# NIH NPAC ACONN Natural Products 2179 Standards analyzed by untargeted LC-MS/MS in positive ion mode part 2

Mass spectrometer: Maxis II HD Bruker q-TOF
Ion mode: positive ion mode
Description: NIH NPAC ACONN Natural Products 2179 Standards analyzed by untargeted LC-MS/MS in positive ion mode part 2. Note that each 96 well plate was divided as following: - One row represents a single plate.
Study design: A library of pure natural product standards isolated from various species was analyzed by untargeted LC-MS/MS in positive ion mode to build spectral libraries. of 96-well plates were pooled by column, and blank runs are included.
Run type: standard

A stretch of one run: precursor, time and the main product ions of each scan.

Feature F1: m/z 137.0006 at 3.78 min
mz 69.985 intens 5
mz 76.998 intens 17
mz 77.974 intens 7
mz 77.986 intens 18
mz 78.988 intens 7
mz 79.020 intens 6
mz 86.004 intens 25
mz 86.993 intens 95
mz 87.031 intens 4
mz 87.068 intens 8
mz 95.008 intens 93
mz 95.998 intens 100
mz 97.002 intens 5
mz 99.004 intens 5
mz 102.979 intens 8
mz 103.920 intens 6
mz 104.014 intens 50
mz 106.989 intens 5
mz 108.010 intens 6
mz 116.005 intens 21

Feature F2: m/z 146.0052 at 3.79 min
mz 71.928 intens 9
mz 77.986 intens 25
mz 78.047 intens 10
mz 86.006 intens 43
mz 86.991 intens 33
mz 88.001 intens 23
mz 90.947 intens 55
mz 91.940 intens 8
mz 95.010 intens 100
mz 96.000 intens 26
mz 99.001 intens 11
mz 104.014 intens 45
mz 106.896 intens 7
mz 108.962 intens 25
mz 116.006 intens 10
mz 116.908 intens 10
mz 118.903 intens 15
mz 118.943 intens 14
mz 119.075 intens 12
mz 121.951 intens 12
mz 124.994 intens 20
mz 125.009 intens 20
mz 125.963 intens 13
mz 129.924 intens 8
mz 135.900 intens 10
mz 135.922 intens 13
mz 135.947 intens 7
mz 136.916 intens 20

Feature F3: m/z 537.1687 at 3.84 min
mz 95.049 intens 21
mz 239.071 intens 13
mz 240.006 intens 5
mz 240.041 intens 100
mz 241.046 intens 26
mz 267.065 intens 6
mz 272.068 intens 27
mz 273.072 intens 6
mz 283.059 intens 6
mz 285.041 intens 5
mz 285.073 intens 6
mz 293.083 intens 5
mz 295.056 intens 5
mz 309.075 intens 5
mz 317.079 intens 6
mz 345.077 intens 18
mz 373.073 intens 23
mz 374.078 intens 6
mz 377.070 intens 6
mz 399.125 intens 6
mz 413.139 intens 5
mz 441.134 intens 63
mz 442.135 intens 16
mz 459.149 intens 7
mz 487.139 intens 18
mz 501.164 intens 6
mz 519.171 intens 16
mz 520.166 intens 8

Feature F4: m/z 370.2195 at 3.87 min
mz 135.080 intens 8
mz 145.065 intens 100
mz 146.067 intens 10
mz 163.076 intens 11
mz 233.118 intens 25
mz 321.172 intens 5

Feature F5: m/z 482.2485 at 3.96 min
mz 134.059 intens 7
mz 160.075 intens 20
mz 162.055 intens 28
mz 176.069 intens 9
mz 181.108 intens 8
mz 198.096 intens 8
mz 212.112 intens 12
mz 227.108 intens 9
mz 236.110 intens 7
mz 237.129 intens 12
mz 250.132 intens 7
mz 283.133 intens 8
mz 300.139 intens 6
mz 314.152 intens 8
mz 316.170 intens 8
mz 328.127 intens 7
mz 330.146 intens 7
mz 344.132 intens 8
mz 346.182 intens 11
mz 359.153 intens 13
mz 374.177 intens 100
mz 375.182 intens 23
mz 392.192 intens 24
mz 393.191 intens 11
mz 424.210 intens 26
mz 432.220 intens 26
mz 450.233 intens 30
mz 451.229 intens 7

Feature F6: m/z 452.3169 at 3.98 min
mz 73.029 intens 12
mz 83.048 intens 41
mz 89.059 intens 25
mz 91.051 intens 12
mz 107.073 intens 18
mz 111.044 intens 48
mz 124.083 intens 11
mz 127.077 intens 16
mz 144.080 intens 13
mz 145.062 intens 21
mz 145.121 intens 55
mz 155.069 intens 100
mz 157.085 intens 31
mz 158.110 intens 14
mz 163.134 intens 59
mz 173.080 intens 39
mz 217.111 intens 20
mz 255.161 intens 31
mz 261.135 intens 19
mz 265.153 intens 17
mz 273.176 intens 27
mz 317.192 intens 53
mz 318.195 intens 34
mz 340.194 intens 10
mz 393.219 intens 11
mz 413.663 intens 13
mz 435.313 intens 14
mz 441.120 intens 10

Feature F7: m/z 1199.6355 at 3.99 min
mz 210.092 intens 5
mz 252.103 intens 6
mz 326.151 intens 5
mz 496.253 intens 13
mz 513.252 intens 8
mz 514.262 intens 81
mz 515.265 intens 25
mz 532.272 intens 12
mz 564.319 intens 5
mz 582.329 intens 14
mz 583.331 intens 6
mz 600.337 intens 100
mz 601.341 intens 35
mz 602.344 intens 6

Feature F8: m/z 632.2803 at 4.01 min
mz 119.086 intens 10
mz 201.072 intens 10
mz 206.027 intens 10
mz 208.044 intens 8
mz 228.082 intens 7
mz 245.053 intens 14
mz 246.097 intens 8
mz 256.077 intens 9
mz 274.091 intens 37
mz 324.103 intens 9
mz 370.139 intens 8
mz 390.153 intens 19
mz 470.204 intens 13
mz 471.209 intens 14
mz 476.228 intens 28
mz 477.228 intens 8
mz 494.241 intens 29
mz 540.239 intens 15
mz 546.217 intens 8
mz 546.288 intens 15
mz 554.262 intens 49
mz 555.265 intens 18
mz 558.242 intens 100
mz 598.278 intens 13
mz 614.281 intens 48
mz 615.277 intens 23
mz 616.286 intens 48
mz 617.287 intens 9

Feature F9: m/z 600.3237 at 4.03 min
mz 210.093 intens 14
mz 236.108 intens 9
mz 252.104 intens 6
mz 261.106 intens 7
mz 262.122 intens 7
mz 276.142 intens 6
mz 277.106 intens 5
mz 278.115 intens 7
mz 311.137 intens 7
mz 313.142 intens 6
mz 326.154 intens 8
mz 329.151 intens 5
mz 340.133 intens 5
mz 348.185 intens 5
mz 382.182 intens 6
mz 394.218 intens 9
mz 437.190 intens 7
mz 461.175 intens 9
mz 466.240 intens 5
mz 479.189 intens 11
mz 481.183 intens 6
mz 496.245 intens 9
mz 513.260 intens 13
mz 514.260 intens 100
mz 515.262 intens 32
mz 516.269 intens 5
mz 532.271 intens 12
mz 582.321 intens 20

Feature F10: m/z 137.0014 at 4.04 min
mz 74.012 intens 19
mz 77.001 intens 9
mz 77.986 intens 57
mz 85.992 intens 20
mz 86.942 intens 10
mz 86.993 intens 59
mz 87.099 intens 6
mz 87.925 intens 13
mz 95.011 intens 64
mz 95.118 intens 12
mz 95.998 intens 39
mz 99.004 intens 13
mz 104.014 intens 100
mz 108.009 intens 35
mz 116.002 intens 13
mz 116.995 intens 22
mz 120.952 intens 19
mz 125.010 intens 12

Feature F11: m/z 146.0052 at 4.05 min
mz 70.962 intens 26
mz 86.000 intens 31
mz 86.992 intens 100
mz 87.994 intens 17
mz 90.950 intens 17
mz 94.889 intens 7
mz 95.009 intens 17
mz 96.001 intens 17
mz 104.011 intens 16
mz 106.903 intens 10
mz 116.004 intens 19
mz 116.111 intens 24
mz 116.909 intens 16
mz 134.919 intens 8
mz 136.921 intens 28

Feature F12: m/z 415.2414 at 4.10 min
mz 255.177 intens 1
mz 273.183 intens 1
mz 291.196 intens 6
mz 313.178 intens 2
mz 333.242 intens 1
mz 355.226 intens 21
mz 356.226 intens 4
mz 415.246 intens 100

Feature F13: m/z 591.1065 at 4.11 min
mz 398.079 intens 24
mz 399.087 intens 21
mz 413.102 intens 10
mz 414.071 intens 17
mz 415.082 intens 26
mz 426.074 intens 34
mz 427.078 intens 24
mz 429.103 intens 15
mz 443.076 intens 35
mz 444.088 intens 14
mz 454.067 intens 17
mz 455.074 intens 27
mz 457.093 intens 31
mz 458.104 intens 12
mz 470.064 intens 12
mz 471.076 intens 11
mz 485.087 intens 100
mz 486.090 intens 23
mz 487.106 intens 11
mz 488.105 intens 10
mz 489.117 intens 24
mz 501.118 intens 10
mz 513.081 intens 45
mz 514.085 intens 11
mz 517.114 intens 58
mz 518.121 intens 15
mz 531.098 intens 11
mz 545.109 intens 13

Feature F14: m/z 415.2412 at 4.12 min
mz 79.019 intens 3
mz 84.078 intens 3
mz 109.062 intens 3
mz 119.084 intens 9
mz 137.081 intens 3
mz 140.972 intens 4
mz 158.050 intens 6
mz 185.945 intens 2
mz 189.125 intens 7
mz 191.041 intens 2
mz 196.120 intens 3
mz 200.158 intens 2
mz 203.142 intens 2
mz 211.906 intens 5
mz 236.101 intens 3
mz 248.048 intens 4
mz 255.101 intens 2
mz 263.132 intens 3
mz 273.083 intens 4
mz 283.136 intens 2
mz 284.044 intens 2
mz 291.193 intens 7
mz 304.056 intens 4
mz 313.178 intens 5
mz 324.116 intens 3
mz 355.225 intens 22
mz 369.200 intens 2
mz 415.245 intens 100

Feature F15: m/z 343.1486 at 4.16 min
mz 77.009 intens 19
mz 79.021 intens 9
mz 105.034 intens 23
mz 109.102 intens 11
mz 119.047 intens 9
mz 142.988 intens 11
mz 147.077 intens 10
mz 163.075 intens 33
mz 185.056 intens 10
mz 195.113 intens 9
mz 216.985 intens 9
mz 218.954 intens 5
mz 227.022 intens 12
mz 254.936 intens 17
mz 255.103 intens 8
mz 256.100 intens 10
mz 278.889 intens 8
mz 298.100 intens 7
mz 324.332 intens 7
mz 343.153 intens 100

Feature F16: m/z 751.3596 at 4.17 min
mz 83.047 intens 24
mz 119.085 intens 10
mz 159.117 intens 18
mz 162.087 intens 8
mz 169.103 intens 6
mz 185.096 intens 10
mz 197.096 intens 78
mz 198.101 intens 17
mz 199.072 intens 7
mz 205.122 intens 9
mz 213.092 intens 37
mz 213.161 intens 7
mz 215.100 intens 15
mz 241.087 intens 100
mz 242.092 intens 16
mz 255.177 intens 7
mz 259.092 intens 11
mz 273.185 intens 26
mz 291.195 intens 42
mz 292.198 intens 7
mz 401.205 intens 9
mz 531.268 intens 12
mz 549.281 intens 12
mz 591.301 intens 11
mz 609.314 intens 11
mz 631.334 intens 8
mz 691.348 intens 23
mz 692.346 intens 9

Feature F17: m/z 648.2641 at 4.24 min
mz 123.082 intens 14
mz 135.079 intens 11
mz 191.106 intens 18
mz 257.055 intens 12
mz 282.073 intens 39
mz 284.066 intens 18
mz 294.070 intens 20
mz 300.125 intens 14
mz 310.062 intens 73
mz 312.066 intens 21
mz 324.082 intens 26
mz 336.083 intens 12
mz 340.076 intens 16
mz 350.129 intens 15
mz 352.076 intens 31
mz 378.126 intens 25
mz 380.104 intens 11
mz 402.125 intens 15
mz 420.137 intens 25
mz 438.136 intens 11
mz 550.204 intens 100
mz 551.206 intens 25
mz 552.210 intens 24
mz 602.263 intens 16
mz 620.280 intens 79
mz 621.288 intens 26
mz 622.280 intens 18
mz 630.267 intens 35

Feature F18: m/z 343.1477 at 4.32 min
mz 95.049 intens 24
mz 95.083 intens 8
mz 105.036 intens 16
mz 142.947 intens 7
mz 146.107 intens 15
mz 156.943 intens 6
mz 159.979 intens 7
mz 172.962 intens 11
mz 185.053 intens 5
mz 201.162 intens 13
mz 229.195 intens 8
mz 255.098 intens 57
mz 255.838 intens 8
mz 257.101 intens 8
mz 275.125 intens 6
mz 343.152 intens 100

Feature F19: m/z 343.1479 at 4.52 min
mz 79.050 intens 16
mz 105.032 intens 100
mz 137.129 intens 26
mz 153.958 intens 18
mz 173.080 intens 47
mz 193.041 intens 24
mz 214.960 intens 22
mz 232.007 intens 37
mz 255.106 intens 24
mz 255.886 intens 19
mz 263.148 intens 42
mz 273.110 intens 30
mz 277.045 intens 26
mz 315.230 intens 26
mz 326.350 intens 42
mz 329.364 intens 15

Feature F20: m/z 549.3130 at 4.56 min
mz 93.073 intens 2
mz 95.080 intens 1
mz 145.066 intens 5
mz 146.068 intens 2
mz 158.009 intens 1
mz 185.056 intens 2
mz 229.160 intens 1
mz 231.117 intens 1
mz 255.102 intens 6
mz 282.318 intens 1
mz 298.350 intens 1
mz 299.165 intens 1
mz 299.198 intens 10
mz 300.202 intens 1
mz 317.209 intens 21
mz 318.213 intens 4
mz 361.005 intens 1
mz 387.251 intens 17
mz 388.257 intens 2
mz 393.031 intens 1
mz 400.061 intens 1
mz 435.070 intens 1
mz 441.342 intens 2
mz 453.478 intens 1
mz 461.268 intens 10
mz 462.260 intens 1
mz 530.431 intens 1
mz 549.321 intens 100

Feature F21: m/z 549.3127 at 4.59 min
mz 121.099 intens 6
mz 135.106 intens 6
mz 145.065 intens 57
mz 167.991 intens 8
mz 185.060 intens 48
mz 208.123 intens 6
mz 255.094 intens 13
mz 256.065 intens 6
mz 281.012 intens 7
mz 294.891 intens 8
mz 299.195 intens 74
mz 317.172 intens 27
mz 317.210 intens 100
mz 318.185 intens 6
mz 318.214 intens 11
mz 361.227 intens 5
mz 378.039 intens 5
mz 387.253 intens 94
mz 388.250 intens 26
mz 393.017 intens 10
mz 435.066 intens 8
mz 436.079 intens 7
mz 461.053 intens 5
mz 461.269 intens 64
mz 462.267 intens 22
mz 463.066 intens 19
mz 464.065 intens 6
mz 507.342 intens 6

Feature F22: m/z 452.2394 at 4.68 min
mz 106.067 intens 8
mz 118.064 intens 26
mz 130.069 intens 12
mz 132.087 intens 9
mz 144.078 intens 8
mz 146.061 intens 18
mz 156.082 intens 12
mz 171.115 intens 12
mz 172.075 intens 8
mz 191.107 intens 9
mz 197.129 intens 9
mz 200.107 intens 10
mz 212.110 intens 10
mz 225.120 intens 8
mz 226.129 intens 8
mz 255.176 intens 8
mz 270.126 intens 9
mz 276.140 intens 12
mz 283.135 intens 18
mz 344.161 intens 11
mz 358.187 intens 10
mz 376.196 intens 45
mz 394.208 intens 12
mz 398.219 intens 9
mz 416.224 intens 27
mz 417.242 intens 9
mz 434.237 intens 38
mz 452.246 intens 100

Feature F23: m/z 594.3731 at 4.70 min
mz 97.027 intens 4
mz 118.066 intens 17
mz 144.080 intens 6
mz 146.061 intens 15
mz 182.097 intens 9
mz 196.112 intens 5
mz 199.116 intens 7
mz 200.104 intens 8
mz 211.108 intens 5
mz 236.146 intens 4
mz 283.130 intens 5
mz 314.153 intens 4
mz 358.180 intens 8
mz 373.200 intens 12
mz 376.195 intens 9
mz 394.204 intens 6
mz 398.213 intens 5
mz 416.225 intens 11
mz 417.224 intens 5
mz 434.234 intens 32
mz 435.237 intens 5
mz 452.246 intens 100
mz 453.249 intens 25
mz 518.319 intens 7

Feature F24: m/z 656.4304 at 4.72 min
mz 85.026 intens 2
mz 97.027 intens 3
mz 119.048 intens 2
mz 124.038 intens 3
mz 149.024 intens 3
mz 153.059 intens 3
mz 181.050 intens 8
mz 268.304 intens 3
mz 296.330 intens 2
mz 346.353 intens 3
mz 362.344 intens 3
mz 374.341 intens 2
mz 376.323 intens 4
mz 386.351 intens 4
mz 388.355 intens 3
mz 414.341 intens 3
mz 444.358 intens 2
mz 446.369 intens 2
mz 447.369 intens 2
mz 448.378 intens 4
mz 462.351 intens 2
mz 464.379 intens 5
mz 465.373 intens 3
mz 476.372 intens 5
mz 477.381 intens 4
mz 494.385 intens 14
mz 495.393 intens 4
mz 656.440 intens 100

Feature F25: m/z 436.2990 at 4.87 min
mz 140.032 intens 9
mz 207.136 intens 7
mz 212.055 intens 5
mz 225.151 intens 5
mz 252.157 intens 100
mz 253.159 intens 13
mz 263.073 intens 5
mz 324.176 intens 7
mz 436.305 intens 57

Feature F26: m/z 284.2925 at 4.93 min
mz 105.049 intens 6
mz 107.084 intens 7
mz 110.961 intens 3
mz 115.962 intens 9
mz 115.980 intens 11
mz 116.103 intens 5
mz 130.002 intens 7
mz 133.974 intens 4
mz 160.003 intens 5
mz 163.145 intens 6
mz 173.985 intens 4
mz 180.064 intens 5
mz 192.871 intens 11
mz 193.088 intens 4
mz 210.886 intens 2
mz 223.994 intens 6
mz 228.894 intens 3
mz 238.247 intens 3
mz 238.873 intens 6
mz 249.882 intens 4
mz 261.896 intens 9
mz 262.899 intens 5
mz 282.281 intens 4
mz 284.295 intens 100

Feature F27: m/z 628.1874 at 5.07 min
mz 73.045 intens 31
mz 91.056 intens 40
mz 167.057 intens 23
mz 207.029 intens 7
mz 223.064 intens 56
mz 224.066 intens 9
mz 225.043 intens 100
mz 226.043 intens 18
mz 227.020 intens 7
mz 227.044 intens 7
mz 266.997 intens 10
mz 281.050 intens 12
mz 283.030 intens 20
mz 285.011 intens 49
mz 286.007 intens 8
mz 299.061 intens 86
mz 300.060 intens 19
mz 301.061 intens 12
mz 355.069 intens 83
mz 356.071 intens 28
mz 357.070 intens 9
mz 359.027 intens 23
mz 371.100 intens 46
mz 372.104 intens 11
mz 373.082 intens 8
mz 429.092 intens 12
mz 430.091 intens 9
mz 445.119 intens 7

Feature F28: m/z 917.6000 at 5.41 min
mz 83.049 intens 11
mz 107.048 intens 29
mz 149.062 intens 23
mz 159.082 intens 6
mz 163.112 intens 100
mz 164.114 intens 9
mz 205.120 intens 11
mz 219.174 intens 34
mz 267.122 intens 7
mz 309.130 intens 7
mz 415.177 intens 80
mz 416.177 intens 15
mz 471.240 intens 65
mz 472.241 intens 18
mz 527.304 intens 94
mz 528.308 intens 32
mz 563.228 intens 10
mz 581.246 intens 36
mz 583.364 intens 9
mz 619.300 intens 9
mz 620.309 intens 7
mz 637.304 intens 22
mz 638.314 intens 8
mz 675.358 intens 23
mz 693.369 intens 12
mz 731.434 intens 10
mz 732.417 intens 8
mz 749.423 intens 9

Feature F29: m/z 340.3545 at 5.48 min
mz 88.074 intens 7
mz 95.084 intens 4
mz 115.964 intens 7
mz 127.052 intens 4
mz 129.070 intens 3
mz 174.009 intens 3
mz 213.961 intens 5
mz 220.913 intens 6
mz 223.853 intens 2
mz 258.978 intens 4
mz 312.670 intens 2
mz 340.358 intens 100

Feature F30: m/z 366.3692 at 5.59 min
mz 88.076 intens 13
mz 91.054 intens 18
mz 100.076 intens 10
mz 102.090 intens 6
mz 131.055 intens 9
mz 145.066 intens 4
mz 145.144 intens 4
mz 148.119 intens 5
mz 172.925 intens 4
mz 172.966 intens 9
mz 186.147 intens 5
mz 197.923 intens 7
mz 209.013 intens 5
mz 219.105 intens 6
mz 242.282 intens 6
mz 256.266 intens 4
mz 259.112 intens 8
mz 281.105 intens 7
mz 282.273 intens 8
mz 282.317 intens 5
mz 284.250 intens 14
mz 284.295 intens 94
mz 285.298 intens 19
mz 310.323 intens 4
mz 315.038 intens 4
mz 322.285 intens 7
mz 325.366 intens 7
mz 366.373 intens 100
